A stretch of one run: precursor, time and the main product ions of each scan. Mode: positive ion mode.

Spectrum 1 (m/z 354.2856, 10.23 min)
103.0425(100), 175.1464(77), 255.2265(3), 267.0865(3), 291.1883(3), 309.2336(11), 336.1986(11), 337.2205(40)

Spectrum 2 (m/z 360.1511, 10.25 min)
113.1230(3), 161.1707(3), 169.1535(4), 183.1096(3), 195.1768(3), 197.0509(3), 209.1985(2), 213.1049(3), 219.2085(3), 223.2066(4), 227.2861(2), 256.0598(4), 265.2171(4), 271.2287(4), 279.3080(4), 283.2687(4), 287.1935(3), 297.2495(44), 300.1108(5), 311.8344(4), 315.2448(100), 316.2550(2), 318.1931(2), 319.9783(3), 325.1867(4), 330.0615(3), 342.2233(33), 343.3249(28)

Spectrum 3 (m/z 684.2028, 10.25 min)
100.1116(2), 124.1354(3), 147.0662(3), 149.0449(27), 167.0552(7), 221.0844(36), 223.0646(4), 225.0430(27), 239.0946(16), 267.0022(3), 269.7914(2), 281.0513(11), 285.0097(18), 295.1039(3), 299.0619(18), 324.9893(3), 341.0182(60), 342.9960(3), 355.0699(62), 359.0288(100), 400.9846(10), 418.9951(6), 429.0892(30), 475.0060(3), 505.2291(2)

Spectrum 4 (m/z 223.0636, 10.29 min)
149.0786(4), 163.1165(4), 165.1230(4), 177.0209(28), 187.1624(2), 205.1976(21), 206.9734(100), 209.0213(2)

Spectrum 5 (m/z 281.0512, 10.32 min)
105.0361(3), 109.0678(4), 111.0473(7), 153.1196(3), 155.1957(5), 165.0591(2), 175.1739(2), 177.0751(4), 193.1744(3), 199.2120(2), 203.1978(3), 206.0405(2), 207.1839(11), 217.1966(2), 221.1365(8), 223.0811(3), 225.2046(6), 235.2306(13), 236.1306(7), 237.2578(2), 245.2673(14), 253.1895(4), 263.1911(100), 264.2007(9), 266.2739(3)

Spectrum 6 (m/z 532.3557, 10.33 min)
319.1097(5), 375.1726(100), 431.2352(81), 487.2977(26), 532.3563(5)

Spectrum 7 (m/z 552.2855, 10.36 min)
331.1311(5), 377.0917(3), 387.1940(17), 395.1023(23), 433.1546(13), 451.1649(100)

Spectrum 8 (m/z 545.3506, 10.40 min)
139.0416(14), 183.9712(29), 198.1992(14), 241.0458(16), 327.3304(15), 361.2579(20), 374.2867(15), 383.2420(15), 394.4637(29), 419.2899(15), 440.0803(20), 441.1535(28), 459.3411(26), 460.3998(18), 464.3624(39), 471.6940(22), 484.1434(16), 485.1798(30), 486.0583(23), 487.5174(47), 489.1320(68), 500.2480(100), 501.1597(37), 507.3766(18), 509.0659(30), 526.7452(33), 527.4200(71), 528.3544(55)

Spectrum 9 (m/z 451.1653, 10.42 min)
331.1223(4), 339.0819(2), 377.1711(3), 387.2237(69), 388.2203(4), 393.9562(2), 395.1033(100), 396.1028(5), 406.3433(4), 415.3569(4), 433.2837(69), 434.2245(3)

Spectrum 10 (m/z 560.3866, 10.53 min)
123.1399(11), 140.8616(9), 209.0380(11), 239.0747(9), 279.2915(9), 321.3311(18), 357.2605(9), 361.3028(12), 403.2943(16), 409.3642(10), 413.2604(8), 417.1920(10), 443.2166(12), 453.0477(13), 455.4089(9), 461.3327(42), 469.3549(10), 479.4265(32), 497.2957(75), 499.4478(9), 500.4733(22), 501.3951(13), 514.7260(24), 515.3862(100), 518.4669(16), 542.3900(58), 543.4417(56), 552.2479(22)

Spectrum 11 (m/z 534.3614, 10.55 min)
375.1732(11), 376.1759(46), 377.1784(50), 431.2353(4), 432.2385(45), 433.2410(100), 461.2242(3), 474.8663(3), 488.3008(10), 489.3045(67), 534.3625(23)

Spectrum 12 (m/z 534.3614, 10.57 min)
432.2414(8), 433.2107(18), 488.3792(18), 489.2823(100), 489.9009(4)

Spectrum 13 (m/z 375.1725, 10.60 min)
263.0469(60), 319.1098(100), 375.1725(40)

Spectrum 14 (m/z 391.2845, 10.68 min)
113.0779(34), 148.9762(97), 167.0143(22), 261.1836(19), 279.1401(100), 279.9756(2), 331.2619(3), 346.3821(4), 373.2782(7), 374.2611(3)

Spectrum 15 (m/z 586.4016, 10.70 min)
297.2154(7), 319.9612(4), 363.1091(4), 365.1508(5), 387.2181(5), 395.2808(7), 406.7184(4), 431.2702(13), 435.4994(4), 440.3161(4), 442.3543(5), 456.2874(7), 463.1487(5), 480.4440(9), 481.3941(7), 486.3636(5), 487.4080(100), 488.4962(4), 505.5758(15), 523.5178(23), 526.4388(12), 541.3583(27), 542.0773(10), 545.2775(6), 551.3698(8), 555.8489(4), 568.3091(16), 569.4723(25)

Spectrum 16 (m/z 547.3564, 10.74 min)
165.0352(9), 307.0733(9), 309.2619(7), 313.3436(13), 349.3710(8), 371.2224(9), 383.1557(7), 398.9567(8), 417.9203(8), 422.4062(13), 434.8628(8), 442.3737(14), 453.2942(9), 460.3274(14), 484.2986(9), 485.0591(13), 487.3690(37), 488.3917(27), 489.2640(22), 491.2157(8), 501.5908(18), 502.3629(100), 511.4113(8), 515.2615(69), 517.3558(7), 529.3339(99), 530.3613(8), 539.0229(15)

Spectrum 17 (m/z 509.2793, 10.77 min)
446.3060(1), 449.2438(1), 453.2386(19), 454.1998(5), 464.0034(2), 491.0940(2), 492.4760(1), 509.2855(100)

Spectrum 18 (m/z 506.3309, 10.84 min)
155.0099(3), 353.1881(6), 376.1757(11), 377.1789(20), 405.1596(3), 432.2378(12), 433.2409(32), 461.2213(100), 489.3039(22)

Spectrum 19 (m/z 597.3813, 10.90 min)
183.1710(14), 289.2198(13), 295.1322(15), 348.2614(16), 411.5067(18), 417.4152(18), 433.1203(14), 437.5202(14), 454.4017(18), 502.2301(13), 515.1071(24), 520.1006(20), 521.4449(34), 534.4036(21), 537.3239(29), 538.1989(15), 540.3958(32), 541.3751(33), 551.4814(17), 552.4144(55), 553.6240(24), 561.0429(15), 562.9703(18), 566.3453(28), 578.8819(43), 579.5269(100), 580.4877(42), 588.1509(17)

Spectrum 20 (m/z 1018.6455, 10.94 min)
379.4319(22), 417.2765(20), 426.3944(4), 531.3309(100), 532.4240(55), 629.6259(20), 754.3336(17), 878.7201(16), 879.5543(12), 888.5226(11), 919.4041(19), 920.5170(17), 922.0525(44), 931.7535(43), 943.2764(40), 952.3170(14), 954.4076(7), 962.4246(36), 964.4056(11), 980.7458(30), 1000.6521(68), 1001.7489(11), 1002.6084(3), 1018.6321(35)

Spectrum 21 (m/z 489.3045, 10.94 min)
319.1107(7), 320.1130(20), 321.1160(19), 375.1738(9), 376.1758(63), 377.1787(100), 432.2409(4), 433.2410(10)

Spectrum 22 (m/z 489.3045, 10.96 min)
376.1599(6), 377.1459(11), 431.2199(2), 432.2527(32), 433.2265(100), 433.9255(4)

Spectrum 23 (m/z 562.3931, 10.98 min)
207.2433(8), 298.0075(5), 329.2822(6), 374.3445(10), 389.2968(5), 405.4031(7), 418.4411(5), 431.2514(7), 433.2852(11), 459.3443(5), 461.1580(9), 464.5666(13), 477.1310(6), 481.3590(9), 485.3988(7), 487.4336(23), 489.5135(7), 495.8338(10), 498.8640(15), 501.6872(9), 517.3688(100), 519.1960(7), 520.1945(8), 526.2659(8), 527.3694(11), 532.6168(9), 544.4153(80), 545.2700(64)

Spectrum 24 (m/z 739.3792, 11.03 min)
239.0177(12), 253.2065(14), 269.1157(13), 306.0972(13), 328.2701(15), 405.1879(17), 466.7101(24), 467.4009(15), 493.4316(25), 513.3266(13), 531.3293(16), 545.4880(61), 554.4785(42), 618.9205(12), 627.5542(15), 631.3333(12), 641.6085(79), 651.0879(14), 658.4528(34), 672.8494(21), 676.5271(16), 679.5969(39), 681.3785(38), 683.3494(19), 695.6648(16), 696.5446(14), 721.4296(100), 722.4503(53)

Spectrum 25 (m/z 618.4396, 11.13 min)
132.0890(8), 133.1531(8), 194.9935(8), 277.2500(8), 357.2109(7), 410.7027(6), 414.4068(7), 458.4318(10), 463.4426(12), 478.4380(13), 487.4154(8), 488.5369(11), 531.4491(13), 537.2737(7), 538.3721(12), 539.5529(8), 545.4503(11), 546.4807(22), 548.1274(7), 554.2665(8), 555.3477(35), 559.6067(16), 560.5302(100), 573.2871(45), 583.4359(7), 600.5146(68), 601.4737(74), 610.1271(7)

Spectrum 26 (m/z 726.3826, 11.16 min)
319.1591(22), 364.2535(37), 365.1964(24), 383.3945(26), 466.4309(30), 489.4659(25), 541.5083(95), 585.9609(33), 603.4178(47), 628.6390(100), 635.6108(27), 639.3411(22), 645.4354(52), 653.5220(25), 663.4943(72), 664.5726(37), 667.9888(37), 671.1627(27), 678.1018(27), 679.8141(24), 680.4767(30), 681.3451(52), 682.2709(30), 688.3298(22), 689.7833(74), 692.5050(23), 697.9597(36), 708.6201(45)

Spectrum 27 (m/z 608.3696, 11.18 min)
267.2665(24), 268.3112(17), 297.3285(13), 332.2912(16), 375.8670(14), 391.2220(17), 413.2863(18), 483.3761(13), 492.3961(18), 507.1733(32), 510.5627(38), 520.9521(12), 534.1041(12), 535.2543(27), 545.4795(43), 548.5309(15), 549.5289(21), 550.3541(41), 551.5467(26), 552.3986(24), 553.2910(39), 562.4532(29), 563.2014(44), 563.8223(18), 572.6862(25), 590.1606(82), 591.3029(100), 592.0358(16)

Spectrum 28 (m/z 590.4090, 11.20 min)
153.0713(9), 181.0312(13), 187.0877(8), 200.1602(7), 269.1857(8), 299.3012(8), 406.1828(10), 433.2534(9), 460.4457(9), 477.1076(10), 485.3954(11), 490.3357(11), 492.7504(16), 493.4518(8), 503.2911(9), 504.1377(10), 509.5488(15), 517.3550(12), 527.3530(39), 529.2421(9), 532.5217(9), 533.2759(46), 545.3051(100), 547.2944(15), 549.2648(21), 571.9592(16), 572.5794(30), 573.5239(33)

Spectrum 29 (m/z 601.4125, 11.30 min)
309.2465(15), 341.2979(16), 350.3038(12), 353.3482(11), 397.3674(11), 407.1762(20), 460.3187(11), 478.9405(14), 488.4047(18), 498.4101(14), 501.0218(12), 520.5318(13), 527.4919(24), 538.4607(26), 541.4683(32), 543.1544(18), 544.5001(21), 545.3297(36), 555.4482(35), 556.3904(100), 557.1035(12), 559.0876(18), 565.4344(12), 570.2864(19), 571.5498(10), 580.8428(11), 583.2939(68), 584.4965(52)

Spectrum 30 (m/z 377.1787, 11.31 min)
119.0859(2), 263.0471(12), 264.0502(46), 265.0525(54), 319.1102(2), 320.1130(37), 321.1156(100), 377.1788(41)

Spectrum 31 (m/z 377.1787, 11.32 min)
319.1246(3), 320.1334(37), 321.1358(100), 322.1663(4), 332.1944(2), 332.8554(2), 341.2488(2), 359.1052(13)

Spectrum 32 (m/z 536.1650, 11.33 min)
91.9832(3), 149.0450(49), 167.0554(10), 189.8847(2), 221.0837(10), 223.0641(12), 225.0427(4), 239.0953(6), 280.0399(3), 281.0515(75), 299.0621(100), 302.0126(3), 308.3808(2), 326.9652(5), 331.8508(2), 338.6889(2), 341.0165(7), 344.9764(23), 359.0284(14), 368.2921(2), 377.1799(6), 378.1813(8), 379.1852(5), 382.3447(3), 415.0373(42), 434.2431(5), 435.2462(5), 466.9625(2)

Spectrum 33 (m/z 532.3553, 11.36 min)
319.1092(4), 375.1724(100), 431.2349(76), 487.2974(26), 532.3549(5)

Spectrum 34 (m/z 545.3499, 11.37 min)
237.0901(8), 290.1306(11), 387.2123(12), 485.5295(12), 487.2866(19), 505.5320(10), 517.1273(10), 527.4903(100), 528.2897(19), 529.1772(4)

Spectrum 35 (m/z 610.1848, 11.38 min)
149.0451(16), 167.0560(4), 221.0844(27), 225.0428(3), 239.0951(15), 266.9995(3), 281.0516(14), 285.0101(30), 299.0621(20), 344.9761(5), 355.0703(100), 400.9851(11), 415.0369(9), 418.9962(7), 481.1739(3)

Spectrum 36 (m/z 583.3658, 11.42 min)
481.3168(33), 482.1565(100), 483.0827(3), 502.5497(2), 509.3303(4), 520.2544(8), 525.3368(8), 526.3793(2), 527.3038(22), 538.1378(9), 539.1570(3), 565.1619(16), 566.2438(3)

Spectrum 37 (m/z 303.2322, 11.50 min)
137.1160(4), 149.1434(2), 175.2231(3), 183.1016(2), 187.2105(4), 189.1581(4), 201.1491(14), 203.1053(3), 205.1872(3), 211.1940(3), 215.1200(3), 219.1821(4), 221.1528(3), 233.1164(6), 243.1666(5), 247.2524(3), 257.2424(10), 261.9742(2), 267.2451(28), 285.2369(100), 286.1866(7)

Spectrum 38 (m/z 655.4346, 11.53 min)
221.1291(2), 297.2908(5), 315.3087(3), 331.2440(3), 353.2068(2), 367.4276(2), 369.2950(4), 371.3820(4), 444.3957(2), 461.3370(2), 470.5362(9), 513.3589(3), 535.8714(3), 543.2844(5), 545.4041(20), 592.5262(3), 595.6234(3), 597.4850(6), 599.2012(100), 600.2268(11), 607.2950(3), 610.2202(3), 636.8168(3), 637.5547(8)

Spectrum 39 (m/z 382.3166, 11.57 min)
103.0670(100), 122.9675(2), 175.0850(46), 212.1969(3), 220.1904(3), 222.0889(4), 255.2399(3), 260.3189(2), 261.1812(2), 273.1671(3), 277.2310(2), 299.0721(2), 308.9602(3), 318.2211(2), 319.2851(9), 322.2389(3), 323.1455(5), 324.2304(5), 337.1919(47), 338.1001(6), 339.9166(6), 341.1288(3), 347.0712(3), 351.9447(3), 364.2113(21), 365.2925(11)

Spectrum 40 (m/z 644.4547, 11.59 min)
283.1280(11), 306.9957(10), 357.1165(13), 377.3698(10), 402.4872(9), 459.4846(18), 463.2966(34), 464.3084(48), 487.3629(17), 505.2127(16), 523.3404(10), 546.5985(14), 552.3131(11), 563.4261(16), 565.3989(9), 581.5235(40), 584.7573(10), 585.5126(9), 586.5886(19), 598.8931(15), 599.6226(46), 600.4236(22), 601.2943(14), 602.9914(7), 608.7501(10), 626.2339(28), 627.4329(100), 635.4333(10)

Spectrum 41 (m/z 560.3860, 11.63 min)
209.0923(12), 225.0841(13), 247.1804(12), 251.2068(10), 267.1588(11), 289.2139(9), 305.2860(12), 319.2791(21), 355.3323(15), 390.3327(17), 419.0930(16), 455.5076(14), 462.1826(18), 469.2845(12), 470.8664(10), 479.4169(38), 497.3935(87), 498.7043(9), 501.4039(10), 502.3178(25), 504.1526(40), 515.4553(100), 519.2474(9), 524.3873(12), 542.3878(23), 543.2192(24), 544.0476(12), 554.7862(21)

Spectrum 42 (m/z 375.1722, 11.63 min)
263.0469(53), 319.1098(100), 375.1725(51)

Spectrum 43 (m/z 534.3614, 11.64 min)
269.0639(2), 319.1086(6), 320.1129(9), 321.1165(8), 375.1739(15), 376.1759(75), 377.1787(100), 432.2389(14), 433.2415(29), 489.3029(5)

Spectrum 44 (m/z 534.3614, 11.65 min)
431.2892(2), 432.2671(13), 433.2688(20), 487.4587(4), 488.3697(40), 489.2993(100), 489.9893(5)

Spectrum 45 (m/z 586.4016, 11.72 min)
219.1816(4), 243.2451(6), 289.2476(3), 321.1628(3), 322.9797(3), 325.1658(5), 337.2724(4), 343.0005(4), 377.3842(3), 405.2635(4), 431.3311(19), 432.0849(3), 435.3621(10), 441.3963(4), 445.4429(3), 477.5206(4), 481.4491(4), 487.2925(97), 493.3133(3), 505.5323(14), 523.3324(23), 526.3455(16), 528.6594(4), 541.3532(29), 545.1424(7), 557.4865(4), 568.4752(23), 569.4783(100)

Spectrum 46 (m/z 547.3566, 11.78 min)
208.0437(3), 288.2250(2), 361.3978(3), 362.2100(9), 378.2888(3), 405.3518(5), 407.1524(5), 421.6898(3), 422.4056(5), 442.3625(4), 456.3238(3), 460.3904(6), 484.3460(8), 487.3784(27), 488.2976(9), 489.1931(3), 491.3380(3), 499.1464(3), 501.4768(11), 502.2907(100), 503.2460(5), 504.2833(3), 511.5750(4), 515.2796(11), 528.6415(5), 529.3005(34), 530.2816(10), 538.7206(10)

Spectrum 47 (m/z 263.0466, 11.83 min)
92.9505(6), 109.0555(4), 121.0659(6), 123.1299(7), 135.0906(10), 151.0946(5), 157.0292(6), 161.0167(9), 163.1576(4), 164.1500(4), 181.0141(4), 183.1020(3), 185.0916(7), 186.9941(4), 195.2465(12), 200.0613(4), 202.2043(4), 203.2438(17), 205.1305(14), 207.1909(8), 217.2674(9), 221.0146(23), 221.9493(13), 227.1962(18), 235.1816(11), 244.2271(14), 245.1085(100), 246.1551(25)

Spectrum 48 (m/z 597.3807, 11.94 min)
194.9318(12), 253.1547(10), 256.2253(10), 356.1429(26), 439.5342(12), 449.2357(13), 454.3877(17), 458.7499(10), 460.3149(11), 461.4941(9), 467.3709(11), 479.1592(10), 481.3297(13), 495.7401(10), 511.2260(10), 513.4641(18), 521.5041(18), 533.4456(16), 534.4553(26), 535.4022(13), 538.9673(22), 540.0042(15), 541.2437(26), 552.1675(29), 553.2227(16), 562.0048(10), 579.4618(100), 580.2483(55)

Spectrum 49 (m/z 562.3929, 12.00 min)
123.0018(17), 230.2054(11), 251.1732(14), 284.1428(10), 332.2512(14), 368.2787(12), 399.2764(20), 400.8344(11), 403.3275(10), 415.1450(16), 449.1848(13), 455.4443(20), 457.3938(10), 471.2425(11), 475.1959(40), 481.3621(10), 487.3931(19), 488.4057(19), 499.3025(35), 502.5384(11), 503.2339(22), 504.3871(23), 517.3124(82), 526.3627(11), 527.4167(13), 530.4630(24), 544.3259(69), 545.3953(100)

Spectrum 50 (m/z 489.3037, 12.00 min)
155.1385(2), 285.9298(2), 319.1083(3), 320.1130(16), 321.1155(19), 375.1745(10), 376.1759(66), 377.1786(100), 389.4197(2), 432.2336(5), 433.2431(12), 444.3933(2)

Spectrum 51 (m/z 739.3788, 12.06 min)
253.0490(7), 257.0859(8), 265.0856(8), 330.2450(8), 339.4039(15), 368.2088(7), 399.3830(8), 470.4475(11), 501.2178(7), 545.3642(36), 552.6703(9), 554.5176(25), 574.9587(8), 620.7477(11), 639.9491(8), 641.5061(23), 645.2698(7), 658.3383(12), 669.8685(10), 679.2798(15), 683.2063(17), 689.7081(7), 691.3710(8), 694.5050(15), 704.5233(8), 721.3610(100), 722.5195(21), 731.2155(9)

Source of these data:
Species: Mus musculus
Acquired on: LTQ Orbitrap Velos Pro
Preparation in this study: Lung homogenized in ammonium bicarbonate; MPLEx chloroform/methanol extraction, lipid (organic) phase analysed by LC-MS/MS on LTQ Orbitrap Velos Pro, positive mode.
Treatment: mock inoculation (PBS)
Time: 7 days
Material: lung
Method: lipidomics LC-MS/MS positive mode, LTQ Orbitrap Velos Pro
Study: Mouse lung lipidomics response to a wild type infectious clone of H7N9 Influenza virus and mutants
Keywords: omics, lipidomics, H7N9
Accession: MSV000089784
